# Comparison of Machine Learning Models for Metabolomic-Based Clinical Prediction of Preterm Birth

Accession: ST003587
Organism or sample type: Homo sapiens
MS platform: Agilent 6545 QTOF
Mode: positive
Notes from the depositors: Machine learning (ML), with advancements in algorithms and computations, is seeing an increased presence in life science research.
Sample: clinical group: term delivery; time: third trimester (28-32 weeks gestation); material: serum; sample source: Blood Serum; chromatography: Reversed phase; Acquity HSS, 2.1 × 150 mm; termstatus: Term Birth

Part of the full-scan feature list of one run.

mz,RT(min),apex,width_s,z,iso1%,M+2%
403.192,5.26,1.6e3,3,-,-,-
148.543,5.26,1.2e3,4,-,-,-
709.775,5.26,4.5e3,3,2,64,-
698.784,5.26,3.6e3,3,2,72,-
134.071,5.26,7.5e2,5,-,-,-
728.748,5.26,7.2e2,3,2,57,-
720.766,5.27,3.6e3,3,2,62,-
717.757,5.27,3.2e3,4,2,76,-
283.114,5.27,2.3e3,4,1,12,-
428.229,5.27,1.6e3,3,2,33,-
130.123,5.27,1.2e3,4,-,-,-
295.150,5.28,1.0e3,16,-,-,-
321.129,5.29,3.1e3,7,1,15,-
386.240,5.29,1.0e3,4,-,-,-
172.133,5.30,8.8e2,3,-,-,-
227.089,5.30,2.4e3,4,-,-,-
383.203,5.30,1.6e3,4,1,18,-
210.146,5.30,7.3e2,3,-,-,-
353.119,5.31,1.8e3,3,1,18,-
429.171,5.31,2.6e3,5,1,18,-
597.343,5.31,2.4e3,5,1,24,-
115.054,5.31,1.5e3,3,-,-,-
611.323,5.31,6.7e2,5,2,55,-
261.109,5.32,4.6e3,4,1,11,-
237.109,5.32,2.5e3,6,-,-,-
186.067,5.32,1.3e3,4,-,-,-
151.031,5.32,9.5e2,3,-,-,-
327.140,5.33,2.0e3,4,-,-,-
450.240,5.33,1.4e3,4,2,31,-
287.125,5.34,1.4e3,4,-,-,-
223.094,5.35,2.5e3,8,1,15,-
480.284,5.35,2.0e3,7,1,22,-
271.078,5.35,2.0e3,4,-,-,-
231.023,5.35,1.6e3,3,-,-,-
186.148,5.35,1.1e3,4,-,-,-
167.106,5.35,1.3e3,5,-,-,-
474.325,5.35,8.7e2,8,-,-,-
265.103,5.36,1.0e3,6,-,-,-
449.234,5.36,2.1e3,7,-,-,-
171.049,5.36,1.2e3,3,-,-,-
